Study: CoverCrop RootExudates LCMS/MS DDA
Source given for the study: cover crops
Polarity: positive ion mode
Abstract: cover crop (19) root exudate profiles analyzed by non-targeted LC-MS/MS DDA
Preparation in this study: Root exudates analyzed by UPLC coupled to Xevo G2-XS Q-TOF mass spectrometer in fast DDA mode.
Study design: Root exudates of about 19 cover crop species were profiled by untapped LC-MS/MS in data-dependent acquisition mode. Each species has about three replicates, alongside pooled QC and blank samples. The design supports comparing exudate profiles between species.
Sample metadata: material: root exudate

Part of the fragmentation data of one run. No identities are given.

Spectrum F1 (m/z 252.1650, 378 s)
| m/z | rel. int. |
|---|---|
| 237.163 | 4 |
| 237.147 | 4 |
| 236.143 | 6 |
| 224.138 | 7 |
| 223.138 | 20 |
| 222.137 | 5 |
| 222.129 | 12 |
| 210.127 | 7 |
| 209.137 | 8 |
| 209.118 | 11 |
| 208.119 | 10 |
| 208.107 | 8 |
| 207.088 | 5 |
| 196.106 | 5 |
| 170.089 | 4 |
| 152.108 | 24 |
| 135.078 | 4 |
| 125.127 | 10 |
| 125.112 | 7 |
| 125.095 | 14 |
| 124.115 | 100 |
| 124.109 | 33 |
| 107.085 | 44 |
| 100.114 | 8 |
| 98.100 | 5 |
| 97.101 | 14 |
| 96.080 | 4 |
| 95.088 | 4 |
| 91.055 | 12 |
| 83.089 | 12 |
| 83.085 | 24 |
| 81.070 | 5 |
| 79.061 | 8 |
| 79.055 | 49 |
| 78.044 | 5 |
| 67.055 | 4 |

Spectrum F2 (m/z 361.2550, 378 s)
| m/z | rel. int. |
|---|---|
| 280.215 | 5 |
| 279.208 | 100 |
| 261.201 | 5 |
| 197.130 | 25 |
| 179.134 | 4 |
| 179.120 | 30 |

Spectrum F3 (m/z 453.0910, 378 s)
| m/z | rel. int. |
|---|---|
| 306.102 | 16 |
| 305.101 | 100 |
| 266.110 | 4 |
| 265.108 | 29 |
| 247.056 | 27 |
| 208.067 | 3 |
| 207.066 | 39 |
| 149.025 | 49 |

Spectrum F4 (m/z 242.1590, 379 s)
| m/z | rel. int. |
|---|---|
| 242.159 | 12 |
| 240.189 | 5 |
| 228.177 | 10 |
| 227.169 | 29 |
| 227.099 | 6 |
| 226.157 | 19 |
| 224.145 | 6 |
| 214.162 | 5 |
| 214.152 | 8 |
| 214.116 | 3 |
| 213.153 | 100 |
| 212.154 | 13 |
| 212.134 | 7 |
| 200.140 | 9 |
| 199.136 | 56 |
| 198.130 | 12 |
| 186.132 | 7 |
| 186.123 | 5 |
| 185.124 | 8 |
| 184.114 | 19 |
| 181.087 | 3 |
| 171.084 | 4 |
| 170.099 | 11 |
| 169.074 | 3 |
| 166.014 | 6 |
| 165.080 | 4 |
| 159.128 | 9 |
| 157.065 | 4 |
| 144.081 | 3 |
| 143.088 | 6 |
| 115.057 | 5 |
| 111.051 | 4 |
| 105.036 | 5 |
| 95.088 | 12 |
| 83.088 | 6 |
| 81.076 | 14 |

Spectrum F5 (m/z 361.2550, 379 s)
| m/z | rel. int. |
|---|---|
| 280.215 | 7 |
| 280.203 | 4 |
| 279.207 | 100 |
| 261.197 | 5 |
| 198.130 | 4 |
| 197.129 | 34 |
| 179.118 | 41 |

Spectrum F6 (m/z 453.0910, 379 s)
| m/z | rel. int. |
|---|---|
| 395.108 | 5 |
| 306.110 | 14 |
| 306.091 | 4 |
| 305.101 | 100 |
| 287.095 | 5 |
| 266.104 | 6 |
| 265.118 | 17 |
| 265.103 | 25 |
| 248.059 | 3 |
| 247.061 | 48 |
| 209.135 | 3 |
| 208.068 | 5 |
| 207.079 | 5 |
| 207.065 | 39 |
| 150.024 | 4 |
| 149.026 | 41 |
| 149.017 | 15 |

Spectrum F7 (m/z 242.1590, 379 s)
| m/z | rel. int. |
|---|---|
| 228.075 | 17 |
| 227.167 | 100 |
| 226.166 | 18 |
| 226.130 | 14 |
| 225.021 | 10 |
| 213.152 | 72 |
| 213.141 | 17 |
| 212.156 | 22 |
| 212.147 | 17 |
| 212.134 | 19 |
| 202.074 | 30 |
| 199.148 | 20 |
| 199.136 | 63 |
| 198.128 | 50 |
| 197.112 | 10 |
| 186.135 | 20 |
| 185.119 | 43 |
| 184.114 | 17 |
| 173.059 | 18 |
| 172.113 | 14 |
| 168.084 | 15 |
| 144.143 | 17 |
| 143.086 | 12 |
| 135.118 | 10 |
| 131.019 | 14 |
| 128.063 | 13 |
| 119.013 | 11 |
| 115.050 | 19 |
| 114.956 | 39 |
| 111.029 | 12 |
| 105.074 | 21 |
| 105.043 | 29 |
| 105.031 | 17 |
| 97.935 | 10 |
| 92.060 | 16 |
| 67.055 | 12 |

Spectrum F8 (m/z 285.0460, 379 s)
| m/z | rel. int. |
|---|---|
| 268.207 | 3 |
| 256.076 | 5 |
| 242.053 | 4 |
| 241.049 | 7 |
| 230.089 | 11 |
| 229.086 | 100 |
| 214.073 | 5 |
| 214.062 | 5 |
| 211.076 | 5 |
| 197.064 | 12 |
| 186.067 | 7 |
| 149.024 | 12 |
| 148.054 | 4 |

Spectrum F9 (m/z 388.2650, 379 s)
| m/z | rel. int. |
|---|---|
| 371.226 | 4 |
| 363.838 | 3 |
| 352.208 | 4 |
| 313.695 | 3 |
| 307.190 | 4 |
| 307.151 | 4 |
| 306.216 | 31 |
| 306.170 | 4 |
| 288.209 | 23 |
| 277.968 | 3 |
| 262.155 | 4 |
| 261.217 | 26 |
| 261.167 | 8 |
| 261.050 | 5 |
| 260.211 | 100 |
| 227.146 | 5 |
| 222.079 | 4 |
| 217.056 | 4 |
| 206.132 | 3 |
| 191.120 | 12 |
| 187.120 | 7 |
| 179.125 | 4 |
| 178.135 | 5 |
| 173.015 | 3 |
| 163.124 | 8 |
| 123.087 | 4 |
| 111.120 | 3 |
| 85.081 | 4 |

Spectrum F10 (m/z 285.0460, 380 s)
| m/z | rel. int. |
|---|---|
| 256.076 | 8 |
| 241.052 | 6 |
| 230.097 | 4 |
| 230.086 | 7 |
| 229.086 | 100 |
| 214.061 | 6 |
| 211.079 | 5 |
| 198.068 | 4 |
| 197.062 | 11 |
| 186.070 | 4 |
| 169.065 | 4 |
| 149.028 | 10 |
| 148.050 | 4 |

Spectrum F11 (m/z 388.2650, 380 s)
| m/z | rel. int. |
|---|---|
| 371.104 | 4 |
| 348.193 | 6 |
| 347.216 | 6 |
| 347.049 | 4 |
| 343.168 | 3 |
| 330.166 | 4 |
| 326.246 | 8 |
| 317.160 | 11 |
| 307.168 | 5 |
| 306.219 | 8 |
| 306.196 | 7 |
| 291.104 | 4 |
| 290.253 | 5 |
| 289.223 | 5 |
| 289.208 | 11 |
| 288.220 | 13 |
| 288.207 | 15 |
| 261.212 | 12 |
| 261.199 | 5 |
| 261.049 | 5 |
| 260.213 | 100 |
| 259.223 | 6 |
| 235.200 | 4 |
| 229.075 | 6 |
| 224.138 | 9 |
| 217.052 | 3 |
| 206.139 | 4 |
| 206.079 | 4 |
| 196.094 | 4 |
| 191.120 | 13 |
| 191.114 | 5 |
| 177.144 | 4 |
| 167.059 | 7 |
| 155.083 | 4 |
| 141.048 | 3 |
| 95.052 | 3 |

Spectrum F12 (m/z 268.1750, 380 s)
| m/z | rel. int. |
|---|---|
| 253.177 | 32 |
| 253.047 | 100 |
| 251.180 | 59 |
| 250.173 | 23 |
| 238.170 | 22 |
| 225.047 | 23 |
| 224.139 | 28 |
| 223.093 | 24 |
| 222.181 | 16 |
| 222.121 | 38 |
| 213.092 | 34 |
| 198.074 | 17 |
| 197.112 | 23 |
| 197.095 | 22 |
| 195.108 | 22 |
| 187.004 | 21 |
| 186.088 | 16 |
| 184.114 | 20 |
| 170.048 | 18 |
| 168.968 | 33 |
| 168.116 | 18 |
| 158.102 | 31 |
| 157.093 | 27 |
| 143.053 | 31 |
| 142.078 | 19 |
| 138.096 | 20 |
| 125.100 | 21 |
| 124.079 | 17 |
| 102.950 | 24 |
| 102.094 | 18 |
| 98.097 | 23 |
| 84.052 | 16 |
| 83.090 | 49 |
| 81.073 | 86 |
| 79.059 | 16 |
| 79.055 | 34 |

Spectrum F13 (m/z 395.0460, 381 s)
| m/z | rel. int. |
|---|---|
| 377.231 | 6 |
| 359.240 | 3 |
| 355.183 | 7 |
| 313.197 | 3 |
| 296.109 | 3 |
| 277.112 | 4 |
| 237.113 | 5 |
| 229.050 | 31 |
| 229.035 | 9 |
| 226.171 | 3 |
| 213.027 | 3 |
| 209.087 | 4 |
| 208.080 | 6 |
| 208.062 | 6 |
| 207.068 | 50 |
| 185.057 | 4 |
| 171.012 | 20 |
| 159.117 | 3 |
| 150.034 | 5 |
| 149.022 | 100 |
| 114.103 | 3 |

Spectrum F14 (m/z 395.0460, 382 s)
| m/z | rel. int. |
|---|---|
| 377.230 | 5 |
| 355.188 | 6 |
| 354.153 | 4 |
| 354.090 | 3 |
| 313.205 | 3 |
| 313.190 | 6 |
| 253.142 | 4 |
| 230.047 | 6 |
| 229.049 | 23 |
| 208.078 | 3 |
| 208.068 | 4 |
| 207.066 | 81 |
| 205.094 | 3 |
| 185.065 | 6 |
| 171.008 | 29 |
| 150.033 | 5 |
| 150.024 | 4 |
| 149.023 | 100 |
| 127.017 | 4 |
| 99.026 | 6 |

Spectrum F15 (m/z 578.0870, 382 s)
| m/z | rel. int. |
|---|---|
| 559.054 | 3 |
| 412.044 | 13 |
| 411.041 | 65 |
| 355.085 | 16 |
| 352.999 | 9 |
| 297.038 | 4 |
| 208.068 | 6 |
| 207.066 | 100 |
| 150.028 | 4 |
| 149.023 | 56 |

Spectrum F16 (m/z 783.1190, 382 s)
| m/z | rel. int. |
|---|---|
| 783.125 | 100 |
| 768.278 | 3 |
| 684.421 | 2 |
| 681.833 | 2 |
| 674.239 | 3 |
| 653.602 | 2 |
| 650.260 | 3 |
| 643.335 | 2 |
| 618.104 | 3 |
| 617.106 | 4 |
| 601.826 | 2 |
| 598.086 | 3 |
| 597.601 | 6 |
| 597.574 | 6 |
| 597.080 | 9 |
| 563.799 | 2 |
| 561.891 | 2 |
| 560.064 | 2 |
| 559.065 | 4 |
| 546.645 | 2 |
| 495.204 | 2 |
| 484.325 | 2 |
| 448.236 | 2 |
| 417.068 | 2 |
| 417.049 | 3 |
| 412.057 | 2 |
| 412.042 | 2 |
| 411.185 | 3 |
| 411.071 | 2 |
| 411.050 | 6 |
| 411.035 | 7 |
| 358.747 | 6 |
| 353.001 | 6 |
| 307.177 | 2 |
| 208.066 | 3 |
| 207.064 | 16 |

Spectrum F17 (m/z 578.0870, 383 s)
| m/z | rel. int. |
|---|---|
| 578.078 | 6 |
| 562.648 | 3 |
| 560.255 | 3 |
| 412.043 | 16 |
| 411.063 | 8 |
| 411.040 | 63 |
| 403.691 | 3 |
| 393.026 | 4 |
| 356.094 | 4 |
| 356.080 | 4 |
| 355.083 | 24 |
| 354.996 | 7 |
| 352.999 | 12 |
| 297.037 | 5 |
| 238.998 | 3 |
| 227.152 | 3 |
| 208.068 | 10 |
| 207.076 | 24 |
| 207.066 | 100 |
| 189.055 | 4 |
| 149.023 | 59 |

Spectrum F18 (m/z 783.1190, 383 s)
| m/z | rel. int. |
|---|---|
| 783.125 | 100 |
| 775.424 | 3 |
| 768.479 | 4 |
| 766.493 | 3 |
| 766.295 | 3 |
| 756.463 | 3 |
| 739.270 | 3 |
| 739.194 | 4 |
| 737.125 | 3 |
| 722.773 | 3 |
| 704.312 | 3 |
| 682.349 | 5 |
| 666.311 | 3 |
| 617.100 | 6 |
| 597.077 | 5 |
| 582.083 | 3 |
| 574.595 | 3 |
| 559.074 | 5 |
| 559.047 | 6 |
| 559.030 | 3 |
| 501.966 | 3 |
| 497.357 | 3 |
| 451.048 | 3 |
| 431.129 | 5 |
| 429.050 | 3 |
| 412.062 | 3 |
| 411.164 | 5 |
| 411.036 | 25 |
| 389.145 | 5 |
| 367.220 | 7 |
| 263.028 | 3 |
| 246.072 | 4 |
| 208.065 | 3 |
| 207.060 | 5 |

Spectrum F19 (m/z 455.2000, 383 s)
| m/z | rel. int. |
|---|---|
| 268.124 | 11 |
| 267.121 | 96 |
| 245.139 | 12 |
| 212.098 | 5 |
| 211.094 | 100 |
| 171.102 | 11 |

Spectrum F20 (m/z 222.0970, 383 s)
| m/z | rel. int. |
|---|---|
| 220.110 | 5 |
| 208.117 | 7 |
| 207.104 | 100 |
| 206.098 | 29 |
| 179.085 | 4 |
| 166.072 | 4 |
| 165.070 | 11 |

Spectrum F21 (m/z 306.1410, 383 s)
| m/z | rel. int. |
|---|---|
| 231.128 | 4 |
| 230.118 | 50 |
| 166.051 | 5 |
| 149.044 | 5 |
| 149.024 | 4 |
| 148.040 | 100 |
| 133.029 | 16 |
| 120.046 | 5 |
| 92.052 | 3 |

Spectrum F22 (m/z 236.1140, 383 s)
| m/z | rel. int. |
|---|---|
| 222.124 | 15 |
| 221.120 | 100 |
| 220.127 | 5 |
| 220.115 | 14 |
| 208.113 | 5 |
| 206.102 | 11 |
| 206.092 | 6 |
| 181.182 | 6 |

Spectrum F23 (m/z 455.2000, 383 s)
| m/z | rel. int. |
|---|---|
| 268.123 | 8 |
| 267.121 | 92 |
| 245.140 | 12 |
| 212.105 | 4 |
| 212.096 | 3 |
| 211.094 | 100 |
| 171.103 | 11 |

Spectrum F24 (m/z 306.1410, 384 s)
| m/z | rel. int. |
|---|---|
| 231.122 | 5 |
| 230.118 | 45 |
| 166.051 | 6 |
| 149.044 | 4 |
| 149.025 | 4 |
| 148.039 | 100 |
| 133.029 | 16 |
| 120.047 | 5 |

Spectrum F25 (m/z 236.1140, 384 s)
| m/z | rel. int. |
|---|---|
| 234.131 | 6 |
| 222.126 | 17 |
| 221.120 | 100 |
| 220.110 | 20 |
| 206.099 | 6 |
| 204.086 | 4 |

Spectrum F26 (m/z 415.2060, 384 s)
| m/z | rel. int. |
|---|---|
| 227.130 | 13 |
| 171.103 | 41 |
| 153.093 | 11 |
| 136.085 | 4 |
| 135.079 | 6 |
| 125.096 | 100 |
| 107.096 | 4 |
| 107.086 | 10 |
| 98.102 | 3 |
| 97.102 | 60 |
| 83.095 | 3 |
| 83.087 | 10 |

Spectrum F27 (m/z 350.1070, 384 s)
| m/z | rel. int. |
|---|---|
| 333.210 | 43 |
| 332.182 | 45 |
| 332.138 | 48 |
| 309.181 | 48 |
| 308.221 | 35 |
| 306.195 | 31 |
| 301.218 | 29 |
| 293.177 | 64 |
| 287.191 | 29 |
| 258.230 | 32 |
| 255.142 | 30 |
| 241.123 | 75 |
| 236.173 | 49 |
| 233.125 | 79 |
| 230.131 | 30 |
| 225.054 | 40 |
| 222.964 | 38 |
| 221.114 | 55 |
| 209.080 | 34 |
| 207.131 | 41 |
| 204.983 | 43 |
| 202.130 | 31 |
| 198.081 | 34 |
| 191.004 | 35 |
| 180.139 | 30 |
| 152.150 | 43 |
| 149.130 | 43 |
| 148.124 | 46 |
| 135.091 | 69 |
| 125.100 | 32 |
| 123.084 | 28 |
| 121.108 | 100 |
| 120.083 | 29 |
| 111.080 | 45 |
| 107.087 | 61 |
| 83.088 | 31 |

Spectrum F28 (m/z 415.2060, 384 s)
| m/z | rel. int. |
|---|---|
| 289.077 | 3 |
| 227.129 | 16 |
| 208.073 | 4 |
| 172.105 | 6 |
| 171.102 | 69 |
| 153.091 | 15 |
| 143.116 | 5 |
| 143.105 | 11 |
| 135.083 | 15 |
| 135.076 | 5 |
| 126.098 | 10 |
| 125.096 | 100 |
| 111.079 | 4 |
| 107.093 | 5 |
| 107.085 | 16 |
| 97.109 | 12 |
| 97.101 | 78 |
| 93.076 | 3 |
| 93.070 | 3 |
| 83.087 | 9 |
| 79.055 | 10 |
| 69.072 | 5 |

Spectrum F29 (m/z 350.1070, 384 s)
| m/z | rel. int. |
|---|---|
| 332.201 | 43 |
| 306.171 | 37 |
| 269.152 | 59 |
| 269.133 | 53 |
| 269.100 | 71 |
| 268.171 | 67 |
| 264.119 | 38 |
| 263.198 | 49 |
| 252.120 | 41 |
| 243.113 | 32 |
| 237.115 | 32 |
| 236.073 | 63 |
| 227.069 | 37 |
| 225.139 | 100 |
| 223.968 | 37 |
| 219.150 | 34 |
| 219.084 | 49 |
| 214.166 | 45 |
| 207.065 | 55 |
| 204.983 | 33 |
| 201.095 | 37 |
| 195.022 | 43 |
| 193.132 | 68 |
| 191.100 | 33 |
| 188.108 | 49 |
| 187.130 | 33 |
| 170.050 | 33 |
| 153.068 | 37 |
| 147.127 | 47 |
| 144.094 | 33 |
| 129.066 | 38 |
| 127.026 | 33 |
| 107.091 | 40 |
| 100.109 | 34 |
| 91.055 | 68 |
| 81.031 | 32 |

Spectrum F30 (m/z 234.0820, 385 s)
| m/z | rel. int. |
|---|---|
| 189.131 | 3 |
| 158.072 | 6 |
| 157.067 | 3 |
| 155.082 | 4 |
| 147.088 | 3 |
| 147.079 | 4 |
| 145.067 | 10 |
| 143.083 | 6 |
| 136.086 | 3 |
| 135.081 | 52 |
| 134.076 | 3 |
| 133.105 | 4 |
| 130.083 | 3 |
| 130.075 | 4 |
| 129.071 | 8 |
| 128.062 | 13 |
| 121.036 | 3 |
| 119.082 | 3 |
| 117.073 | 29 |
| 115.055 | 16 |
| 107.049 | 100 |
| 105.072 | 14 |
| 97.072 | 3 |
| 91.062 | 3 |
| 91.054 | 9 |
| 79.056 | 3 |
| 77.038 | 7 |
| 69.048 | 4 |

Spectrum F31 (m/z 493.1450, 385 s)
| m/z | rel. int. |
|---|---|
| 424.120 | 4 |
| 412.059 | 3 |
| 411.149 | 9 |
| 327.147 | 3 |
| 270.114 | 5 |
| 266.122 | 7 |
| 266.114 | 13 |
| 265.107 | 100 |
| 264.914 | 3 |
| 250.150 | 3 |
| 233.086 | 4 |
| 229.077 | 17 |
| 229.046 | 6 |
| 207.068 | 15 |
| 207.059 | 8 |
| 202.069 | 3 |
| 201.101 | 5 |
| 189.055 | 4 |
| 179.116 | 5 |
| 171.036 | 3 |
| 150.105 | 3 |
| 130.080 | 4 |

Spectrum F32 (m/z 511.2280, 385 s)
| m/z | rel. int. |
|---|---|
| 471.196 | 4 |
| 471.182 | 3 |
| 469.195 | 4 |
| 466.034 | 5 |
| 439.116 | 3 |
| 425.023 | 3 |
| 389.241 | 5 |
| 323.142 | 11 |
| 305.114 | 3 |
| 287.117 | 12 |
| 287.098 | 14 |
| 268.118 | 4 |
| 267.124 | 36 |
| 265.108 | 4 |
| 260.143 | 4 |
| 247.084 | 13 |
| 247.069 | 100 |
| 245.132 | 3 |
| 221.207 | 5 |
| 203.084 | 4 |
| 133.111 | 7 |

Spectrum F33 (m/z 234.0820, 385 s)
| m/z | rel. int. |
|---|---|
| 209.107 | 5 |
| 207.126 | 5 |
| 206.096 | 7 |
| 189.103 | 4 |
| 173.092 | 5 |
| 161.101 | 6 |
| 157.070 | 10 |
| 153.064 | 8 |
| 152.911 | 4 |
| 152.037 | 9 |
| 149.127 | 7 |
| 147.079 | 8 |
| 146.076 | 7 |
| 145.068 | 8 |
| 145.062 | 16 |
| 135.088 | 59 |
| 135.078 | 47 |
| 133.068 | 4 |
| 132.092 | 20 |
| 131.085 | 5 |
| 130.079 | 5 |
| 128.066 | 5 |
| 127.060 | 4 |
| 119.091 | 4 |
| 117.076 | 8 |
| 117.069 | 32 |
| 115.062 | 9 |
| 115.053 | 35 |
| 108.056 | 5 |
| 107.049 | 100 |
| 105.080 | 5 |
| 105.071 | 19 |
| 95.049 | 12 |
| 91.052 | 4 |
| 77.043 | 6 |
| 77.038 | 9 |

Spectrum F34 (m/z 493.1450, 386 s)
| m/z | rel. int. |
|---|---|
| 476.201 | 6 |
| 435.134 | 4 |
| 405.173 | 3 |
| 395.194 | 7 |
| 395.125 | 4 |
| 362.984 | 4 |
| 349.217 | 3 |
| 321.091 | 5 |
| 295.061 | 3 |
| 269.151 | 4 |
| 266.103 | 7 |
| 265.108 | 100 |
| 247.153 | 3 |
| 247.080 | 4 |
| 230.056 | 7 |
| 229.071 | 18 |
| 229.048 | 14 |
| 207.068 | 16 |
| 204.110 | 3 |

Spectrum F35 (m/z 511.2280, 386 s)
| m/z | rel. int. |
|---|---|
| 471.216 | 5 |
| 430.253 | 3 |
| 362.144 | 3 |
| 323.154 | 11 |
| 298.985 | 3 |
| 287.106 | 18 |
| 287.091 | 8 |
| 267.124 | 9 |
| 267.113 | 5 |
| 265.116 | 8 |
| 257.161 | 3 |
| 248.079 | 9 |
| 247.069 | 100 |
| 239.098 | 3 |
| 211.099 | 3 |
| 207.087 | 3 |
| 203.079 | 5 |

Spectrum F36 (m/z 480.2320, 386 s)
| m/z | rel. int. |
|---|---|
| 439.185 | 45 |
| 436.329 | 47 |
| 433.751 | 51 |
| 427.250 | 85 |
| 403.236 | 62 |
| 356.169 | 63 |
| 352.237 | 69 |
| 348.095 | 48 |
| 296.226 | 100 |
| 283.117 | 79 |
| 278.165 | 56 |
| 277.178 | 51 |
| 250.135 | 99 |
| 225.078 | 63 |
| 219.031 | 44 |
| 209.177 | 58 |
| 179.013 | 54 |
| 133.089 | 58 |

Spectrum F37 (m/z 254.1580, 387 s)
| m/z | rel. int. |
|---|---|
| 241.005 | 12 |
| 240.190 | 16 |
| 239.169 | 44 |
| 239.110 | 14 |
| 238.163 | 45 |
| 231.100 | 35 |
| 226.148 | 11 |
| 225.146 | 78 |
| 224.153 | 38 |
| 224.141 | 52 |
| 213.080 | 12 |
| 212.143 | 48 |
| 212.112 | 16 |
| 211.236 | 14 |
| 211.134 | 67 |
| 210.127 | 23 |
| 209.120 | 15 |
| 199.148 | 15 |
| 199.138 | 40 |
| 198.133 | 100 |
| 197.122 | 15 |
| 196.125 | 16 |
| 196.114 | 22 |
| 184.121 | 16 |
| 184.114 | 17 |
| 175.067 | 30 |
| 160.056 | 39 |
| 153.075 | 23 |
| 152.061 | 18 |
| 135.079 | 12 |
| 135.050 | 15 |
| 129.971 | 20 |
| 129.054 | 25 |
| 121.046 | 15 |
| 109.101 | 15 |
| 70.028 | 16 |

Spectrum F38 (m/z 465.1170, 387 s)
| m/z | rel. int. |
|---|---|
| 457.290 | 24 |
| 448.237 | 54 |
| 448.213 | 21 |
| 430.241 | 15 |
| 430.131 | 16 |
| 424.284 | 22 |
| 424.044 | 16 |
| 421.159 | 24 |
| 415.249 | 18 |
| 412.250 | 14 |
| 405.186 | 20 |
| 404.258 | 15 |
| 383.272 | 26 |
| 383.026 | 16 |
| 381.322 | 17 |
| 365.157 | 16 |
| 332.300 | 14 |
| 307.040 | 16 |
| 301.171 | 21 |
| 297.240 | 16 |
| 294.162 | 15 |
| 293.165 | 16 |
| 289.089 | 15 |
| 266.187 | 20 |
| 257.136 | 32 |
| 254.209 | 100 |
| 229.045 | 52 |
| 196.136 | 17 |
| 154.127 | 24 |
| 144.094 | 18 |
| 135.049 | 17 |
| 131.087 | 17 |
| 119.091 | 14 |
| 114.096 | 18 |
| 113.029 | 31 |
| 87.008 | 16 |

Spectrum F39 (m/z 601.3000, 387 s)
| m/z | rel. int. |
|---|---|
| 592.334 | 47 |
| 591.784 | 63 |
| 585.362 | 74 |
| 584.219 | 40 |
| 570.870 | 82 |
| 559.316 | 91 |
| 558.332 | 51 |
| 553.411 | 49 |
| 545.298 | 53 |
| 544.282 | 44 |
| 543.413 | 74 |
| 536.616 | 42 |
| 518.898 | 46 |
| 504.747 | 44 |
| 484.353 | 54 |
| 463.203 | 49 |
| 451.301 | 75 |
| 450.189 | 47 |
| 449.173 | 74 |
| 449.153 | 75 |
| 443.161 | 53 |
| 426.359 | 63 |
| 413.779 | 68 |
| 408.118 | 44 |
| 373.180 | 100 |
| 343.216 | 54 |
| 304.171 | 42 |
| 297.177 | 46 |
| 240.197 | 44 |
| 188.069 | 86 |
| 170.116 | 63 |
| 133.084 | 74 |
| 120.975 | 79 |
| 113.040 | 40 |
| 79.054 | 42 |

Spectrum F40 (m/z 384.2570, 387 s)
| m/z | rel. int. |
|---|---|
| 384.259 | 7 |
| 367.245 | 5 |
| 312.260 | 6 |
| 303.231 | 3 |
| 303.214 | 18 |
| 302.884 | 4 |
| 302.213 | 100 |
| 286.250 | 5 |
| 286.151 | 3 |
| 279.155 | 9 |
| 268.176 | 3 |
| 257.195 | 4 |
| 257.141 | 4 |
| 224.100 | 3 |
| 162.136 | 5 |
| 153.100 | 3 |
| 153.059 | 3 |
| 151.037 | 4 |
| 149.022 | 7 |
| 137.997 | 4 |
| 119.086 | 3 |
| 112.115 | 4 |
| 98.101 | 3 |
| 70.065 | 3 |
